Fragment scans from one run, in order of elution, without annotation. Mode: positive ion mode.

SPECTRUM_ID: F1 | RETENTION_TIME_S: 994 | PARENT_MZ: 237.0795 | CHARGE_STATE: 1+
Peak m/z	Relative intensity
104.068	526
123.143	94
139.097	58
152.174	151
159.139	90
163.167	80
177.167	286
179.181	217
191.193	156
195.177	107
209.151	144
219.151	999
220.182	103
$$$$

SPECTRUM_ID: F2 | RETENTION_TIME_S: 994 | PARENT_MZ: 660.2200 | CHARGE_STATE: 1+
Peak m/z	Relative intensity
163.061	69
237.080	970
238.080	524
239.076	999
240.078	231
241.073	123
313.096	84
$$$$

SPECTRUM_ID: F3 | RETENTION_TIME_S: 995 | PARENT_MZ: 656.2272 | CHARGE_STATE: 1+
Peak m/z	Relative intensity
237.090	132
606.612	110
607.232	999
$$$$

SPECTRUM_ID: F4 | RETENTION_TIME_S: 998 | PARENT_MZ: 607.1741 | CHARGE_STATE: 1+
Peak m/z	Relative intensity
132.964	53
149.020	60
163.024	747
181.124	57
237.084	999
255.220	42
311.093	771
355.094	49
385.088	881
477.205	45
495.398	44
522.131	54
547.201	147
548.693	43
549.449	46
551.327	517
588.580	122
589.467	194
598.612	42
$$$$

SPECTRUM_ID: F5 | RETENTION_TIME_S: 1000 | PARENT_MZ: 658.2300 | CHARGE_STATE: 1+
Peak m/z	Relative intensity
163.061	69
237.080	999
238.081	306
239.076	400
311.099	52
313.095	47
$$$$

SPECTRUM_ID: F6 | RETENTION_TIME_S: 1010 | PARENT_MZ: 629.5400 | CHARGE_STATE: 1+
Peak m/z	Relative intensity
269.217	46
270.207	66
341.333	549
342.332	999
343.304	624
$$$$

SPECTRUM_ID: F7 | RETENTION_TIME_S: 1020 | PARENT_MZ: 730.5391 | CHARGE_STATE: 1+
Peak m/z	Relative intensity
184.012	999
671.431	49
713.521	54
730.529	130
$$$$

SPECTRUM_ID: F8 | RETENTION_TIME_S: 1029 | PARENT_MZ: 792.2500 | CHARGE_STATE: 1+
Peak m/z	Relative intensity
184.147	89
357.160	48
371.102	67
372.238	58
429.108	50
430.149	92
431.118	110
444.946	52
447.147	105
503.234	104
504.256	108
505.067	297
521.377	69
707.293	45
731.838	43
732.560	47
733.658	68
741.679	115
743.135	999
756.645	61
757.387	151
760.637	178
761.951	41
774.564	62
776.001	58
783.845	62
$$$$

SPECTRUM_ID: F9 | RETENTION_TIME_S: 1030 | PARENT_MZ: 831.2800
Peak m/z	Relative intensity
184.110	208
385.167	42
474.515	40
476.399	86
478.419	46
501.287	63
570.458	45
575.305	84
577.321	77
585.529	46
644.594	47
647.575	122
673.569	67
681.410	49
688.307	49
689.572	135
701.435	62
703.611	44
711.576	90
743.459	41
744.563	45
746.187	125
769.032	68
770.689	152
771.582	999
772.649	246
773.632	60
785.819	44
787.466	42
795.315	75
799.812	72
812.950	104
813.717	123
814.730	57
822.891	64
$$$$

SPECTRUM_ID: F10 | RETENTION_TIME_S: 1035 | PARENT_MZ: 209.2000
Peak m/z	Relative intensity
100.108	150
124.159	66
135.060	46
139.174	207
149.118	475
151.200	106
152.148	205
153.191	85
163.104	137
166.016	56
167.110	305
182.181	434
191.080	999
192.165	177
$$$$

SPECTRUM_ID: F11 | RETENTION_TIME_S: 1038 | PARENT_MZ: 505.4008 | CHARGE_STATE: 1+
Peak m/z	Relative intensity
204.117	44
349.313	69
364.231	44
371.336	74
405.732	48
420.165	72
421.088	49
431.334	79
445.305	244
446.310	77
447.296	220
448.288	43
449.422	49
463.371	45
469.205	47
471.430	60
473.527	128
477.386	47
487.357	538
488.299	452
496.869	999
497.657	171
498.890	74
$$$$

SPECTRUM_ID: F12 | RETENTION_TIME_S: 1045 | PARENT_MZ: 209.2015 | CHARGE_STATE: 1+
Peak m/z	Relative intensity
124.114	57
135.154	48
139.099	219
149.073	520
151.120	90
152.129	234
167.142	349
181.152	76
182.178	482
191.136	999
$$$$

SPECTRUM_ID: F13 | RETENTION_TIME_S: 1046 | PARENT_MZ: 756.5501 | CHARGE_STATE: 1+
Peak m/z	Relative intensity
184.018	239
697.451	999
698.422	80
$$$$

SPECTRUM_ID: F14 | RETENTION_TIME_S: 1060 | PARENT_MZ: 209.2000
Peak m/z	Relative intensity
113.110	77
124.110	86
133.132	44
139.139	290
149.024	578
151.140	119
167.072	667
181.168	85
182.151	677
191.074	999
$$$$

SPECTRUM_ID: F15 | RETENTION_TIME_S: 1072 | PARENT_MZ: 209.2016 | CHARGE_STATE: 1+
Peak m/z	Relative intensity
125.060	41
135.134	98
139.142	292
149.042	734
151.158	97
152.132	275
153.158	126
167.191	507
177.199	47
181.195	146
182.216	697
191.107	999
$$$$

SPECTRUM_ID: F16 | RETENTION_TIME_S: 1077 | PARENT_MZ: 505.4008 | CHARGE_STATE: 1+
Peak m/z	Relative intensity
307.331	39
329.262	40
421.039	34
441.301	41
445.272	174
446.410	44
447.296	115
459.457	45
461.366	49
469.421	59
470.510	58
473.443	104
475.445	47
477.483	34
487.358	284
488.308	303
497.214	791
505.395	999
$$$$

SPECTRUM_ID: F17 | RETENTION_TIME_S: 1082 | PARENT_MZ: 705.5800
Peak m/z	Relative intensity
184.074	999
185.077	259
186.078	114
$$$$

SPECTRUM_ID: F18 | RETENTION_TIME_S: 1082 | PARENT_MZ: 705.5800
Peak m/z	Relative intensity
184.053	999
185.071	259
186.131	103
687.636	133
$$$$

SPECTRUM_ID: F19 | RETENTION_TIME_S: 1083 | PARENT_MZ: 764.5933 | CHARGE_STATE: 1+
Peak m/z	Relative intensity
104.107	353
184.074	999
262.254	165
542.497	118
666.489	51
746.552	88
$$$$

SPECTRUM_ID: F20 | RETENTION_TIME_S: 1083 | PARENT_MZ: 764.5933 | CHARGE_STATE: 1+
Peak m/z	Relative intensity
184.033	68
584.515	80
623.481	113
706.551	999
722.588	46
725.583	297
728.544	44
733.961	134
734.715	350
746.546	388
$$$$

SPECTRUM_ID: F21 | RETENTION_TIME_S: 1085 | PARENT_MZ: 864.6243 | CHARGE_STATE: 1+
Peak m/z	Relative intensity
679.448	69
725.692	73
728.505	47
780.588	48
805.730	164
806.565	999
808.572	41
832.537	119
846.657	170
847.680	72
$$$$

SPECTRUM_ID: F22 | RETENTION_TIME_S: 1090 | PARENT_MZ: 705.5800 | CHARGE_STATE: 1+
Peak m/z	Relative intensity
184.074	999
185.077	262
186.078	107
$$$$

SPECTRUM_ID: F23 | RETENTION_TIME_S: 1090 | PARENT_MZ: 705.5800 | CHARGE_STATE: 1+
Peak m/z	Relative intensity
184.049	999
185.013	282
186.037	104
686.567	47
687.538	128
$$$$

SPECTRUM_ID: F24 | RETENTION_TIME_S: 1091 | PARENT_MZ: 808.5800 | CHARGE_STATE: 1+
Peak m/z	Relative intensity
184.026	999
185.044	184
186.042	62
726.608	225
$$$$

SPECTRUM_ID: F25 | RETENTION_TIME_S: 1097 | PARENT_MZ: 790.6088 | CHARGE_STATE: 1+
Peak m/z	Relative intensity
94.108	40
130.921	47
133.086	46
184.074	999
262.254	264
264.269	87
268.865	41
476.314	157
478.332	137
$$$$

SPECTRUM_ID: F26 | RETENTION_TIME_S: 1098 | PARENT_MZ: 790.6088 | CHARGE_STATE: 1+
Peak m/z	Relative intensity
184.077	363
262.305	130
353.203	74
415.790	53
476.405	495
478.374	510
504.449	98
526.473	55
534.401	66
581.581	46
591.362	78
605.598	132
610.570	447
628.095	61
628.738	207
644.935	51
649.597	371
662.843	131
663.687	57
666.552	80
708.492	55
714.409	65
727.545	61
730.225	86
731.492	181
732.586	792
741.214	73
754.557	274
755.582	69
758.762	60
761.359	71
770.570	86
771.443	58
772.543	164
773.609	999
781.339	63
$$$$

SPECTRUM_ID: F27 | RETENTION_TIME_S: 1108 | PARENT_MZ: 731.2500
Peak m/z	Relative intensity
184.074	999
185.077	138
237.080	300
238.080	104
$$$$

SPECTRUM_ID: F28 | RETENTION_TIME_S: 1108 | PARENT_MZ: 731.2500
Peak m/z	Relative intensity
184.063	263
185.036	47
237.082	74
681.206	106
682.164	999
$$$$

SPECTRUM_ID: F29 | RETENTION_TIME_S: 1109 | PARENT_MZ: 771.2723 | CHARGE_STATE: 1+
Peak m/z	Relative intensity
162.956	999
184.074	539
549.492	116
711.434	321
712.439	174
$$$$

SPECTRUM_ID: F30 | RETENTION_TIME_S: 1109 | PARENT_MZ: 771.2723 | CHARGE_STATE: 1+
Peak m/z	Relative intensity
711.458	999
712.442	557
$$$$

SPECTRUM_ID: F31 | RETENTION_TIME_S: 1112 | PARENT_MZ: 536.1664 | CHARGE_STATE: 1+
Peak m/z	Relative intensity
147.066	143
149.045	449
167.056	48
221.085	141
223.064	99
281.052	999
299.063	601
326.967	124
341.019	153
344.978	155
359.030	101
415.038	479
$$$$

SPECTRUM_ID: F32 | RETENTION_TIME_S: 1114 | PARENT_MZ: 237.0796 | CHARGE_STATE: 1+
Peak m/z	Relative intensity
104.143	309
126.984	49
138.167	109
151.839	68
153.197	41
163.160	61
172.066	46
173.197	40
179.232	240
191.122	268
201.158	95
209.060	75
218.192	75
219.168	999
$$$$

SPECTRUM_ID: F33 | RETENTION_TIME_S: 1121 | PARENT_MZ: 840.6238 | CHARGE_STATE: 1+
Peak m/z	Relative intensity
96.097	56
138.148	62
146.982	999
184.074	891
227.199	78
243.245	63
357.794	55
476.311	82
478.327	156
502.324	101
504.344	140
526.331	98
549.478	78
549.668	69
550.492	310
565.651	55
571.479	122
572.474	976
575.510	92
597.491	302
655.566	311
696.466	775
721.476	178
755.541	609
780.552	213
$$$$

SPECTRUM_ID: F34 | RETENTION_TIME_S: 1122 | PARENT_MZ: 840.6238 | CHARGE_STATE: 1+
Peak m/z	Relative intensity
502.385	47
655.597	706
755.566	999
780.596	360
781.562	57
782.600	183
808.633	233
$$$$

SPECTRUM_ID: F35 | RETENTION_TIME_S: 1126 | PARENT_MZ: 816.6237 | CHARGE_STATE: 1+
Peak m/z	Relative intensity
502.341	132
631.716	276
675.617	302
757.686	144
758.675	999
780.663	50
781.656	88
797.728	45
798.663	55
799.757	197
$$$$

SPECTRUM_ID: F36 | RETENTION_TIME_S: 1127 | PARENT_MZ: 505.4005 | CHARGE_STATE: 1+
Peak m/z	Relative intensity
251.103	26
273.327	49
283.114	45
311.243	23
313.240	52
319.170	22
343.062	24
365.441	32
375.263	46
389.231	38
399.069	61
411.201	24
417.233	48
424.370	25
428.492	53
443.903	61
445.420	99
447.358	83
451.978	38
459.523	53
461.387	39
463.710	27
468.271	27
469.397	66
470.172	29
474.265	26
477.206	23
478.356	36
487.470	316
488.170	140
495.890	31
496.963	542
498.115	47
502.407	29
505.407	999
$$$$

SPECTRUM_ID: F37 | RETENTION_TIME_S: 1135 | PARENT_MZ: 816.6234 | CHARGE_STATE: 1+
Peak m/z	Relative intensity
184.118	107
478.433	53
502.366	156
504.321	47
631.669	699
633.580	84
649.579	40
675.707	255
731.449	51
756.854	115
757.578	327
758.698	286
773.871	43
780.609	94
799.601	999
$$$$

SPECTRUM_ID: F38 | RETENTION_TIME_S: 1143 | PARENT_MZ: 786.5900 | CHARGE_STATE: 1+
Peak m/z	Relative intensity
184.023	999
185.007	266
186.095	91
$$$$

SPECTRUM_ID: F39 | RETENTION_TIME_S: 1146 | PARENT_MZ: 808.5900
Peak m/z	Relative intensity
184.046	999
625.557	48
628.656	216
646.673	122
748.619	93
749.588	432
$$$$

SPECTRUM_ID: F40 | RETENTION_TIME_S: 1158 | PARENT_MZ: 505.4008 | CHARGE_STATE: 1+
Peak m/z	Relative intensity
194.176	43
243.256	48
263.212	53
267.201	52
275.206	57
285.203	119
295.222	61
332.286	46
357.275	57
375.267	107
377.775	49
393.150	76
401.416	70
403.134	88
405.265	85
407.308	153
411.023	70
411.960	128
423.676	50
431.192	143
445.393	225
446.302	162
447.262	232
449.487	125
451.471	49
460.074	54
461.045	115
462.272	44
470.219	112
475.478	275
486.700	66
487.391	857
488.378	407
496.852	999
497.484	711
499.507	140
$$$$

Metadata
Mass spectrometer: LTQ Velos ETD
Method: LC-MS/MS lipidomics, positive mode
Run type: pooled QC
Title: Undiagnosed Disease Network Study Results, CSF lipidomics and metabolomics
